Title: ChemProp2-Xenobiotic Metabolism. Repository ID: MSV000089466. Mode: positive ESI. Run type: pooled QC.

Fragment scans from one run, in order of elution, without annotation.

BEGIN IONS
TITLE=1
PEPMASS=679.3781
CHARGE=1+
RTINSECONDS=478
74.097 67
96.079 7
132.055 100
134.053 20
147.186 5
183.163 22
184.165 3
185.159 8
205.145 13
241.121 10
243.118 6
303.353 3
350.186 7
352.183 8
END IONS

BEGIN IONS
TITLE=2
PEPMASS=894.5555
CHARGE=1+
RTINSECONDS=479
74.097 76
147.186 16
183.162 100
184.166 2
185.159 33
292.228 5
294.225 5
401.294 16
403.291 22
405.288 5
END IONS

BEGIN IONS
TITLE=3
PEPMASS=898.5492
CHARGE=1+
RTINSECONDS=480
74.097 100
80.101 4
132.965 4
147.186 19
183.162 75
185.159 74
186.163 4
294.225 7
303.936 3
401.295 5
403.292 22
405.286 16
407.288 4
652.059 4
END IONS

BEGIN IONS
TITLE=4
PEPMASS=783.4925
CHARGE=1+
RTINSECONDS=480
74.097 97
139.032 3
147.186 18
183.162 100
185.159 15
219.038 5
219.065 7
256.110 3
264.840 3
292.229 8
294.223 4
304.966 3
401.293 12
403.290 5
END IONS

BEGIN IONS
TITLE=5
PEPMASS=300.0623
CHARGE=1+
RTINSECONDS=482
73.080 5
96.103 6
176.076 5
268.001 5
282.053 9
284.031 16
286.029 8
300.062 100
END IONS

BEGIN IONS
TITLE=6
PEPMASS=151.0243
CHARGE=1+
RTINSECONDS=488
67.055 47
81.070 64
93.071 33
95.050 34
95.086 100
105.070 64
107.086 60
109.065 65
109.102 59
123.081 68
123.116 36
131.954 82
133.102 32
151.024 54
END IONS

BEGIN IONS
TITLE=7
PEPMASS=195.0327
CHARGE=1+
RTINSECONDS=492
57.071 31
81.071 17
128.043 22
138.067 100
190.977 24
END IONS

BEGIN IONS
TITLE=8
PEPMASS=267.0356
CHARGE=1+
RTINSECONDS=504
73.048 58
91.058 100
184.051 10
220.061 41
229.002 26
247.012 17
252.984 25
265.021 18
END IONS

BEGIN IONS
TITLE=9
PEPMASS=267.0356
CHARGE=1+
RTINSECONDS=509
63.902 13
63.991 13
73.048 65
91.058 100
95.086 17
143.879 14
229.002 40
252.984 26
258.762 13
END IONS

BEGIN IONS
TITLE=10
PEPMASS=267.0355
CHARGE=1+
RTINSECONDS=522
73.047 74
91.058 100
229.001 22
267.032 31
END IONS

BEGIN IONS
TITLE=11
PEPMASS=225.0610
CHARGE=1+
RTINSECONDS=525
73.047 57
81.071 40
129.979 59
207.034 60
209.030 88
211.009 100
END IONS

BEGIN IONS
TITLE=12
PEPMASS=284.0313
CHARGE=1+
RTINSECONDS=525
73.047 25
74.047 13
79.952 12
91.058 23
93.054 12
113.964 14
146.171 13
163.813 13
200.780 15
261.042 15
269.978 100
270.001 59
END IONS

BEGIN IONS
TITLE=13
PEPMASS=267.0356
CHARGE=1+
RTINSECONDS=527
61.906 17
72.888 16
73.047 75
91.058 100
91.110 16
156.166 16
229.002 31
252.984 29
END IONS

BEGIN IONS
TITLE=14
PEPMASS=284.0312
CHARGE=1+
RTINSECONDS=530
73.048 28
74.047 12
91.058 33
96.947 11
133.164 11
149.029 11
188.951 12
251.989 10
267.996 20
269.978 100
270.001 38
END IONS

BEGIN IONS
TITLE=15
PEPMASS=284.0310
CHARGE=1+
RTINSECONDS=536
66.913 6
73.047 24
91.058 20
117.151 7
249.084 6
268.979 15
269.973 100
270.004 15
END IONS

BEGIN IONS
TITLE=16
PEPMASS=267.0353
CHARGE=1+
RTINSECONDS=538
73.047 81
77.890 13
91.058 100
211.910 12
227.022 12
229.001 28
233.903 14
252.984 21
265.020 16
267.033 24
END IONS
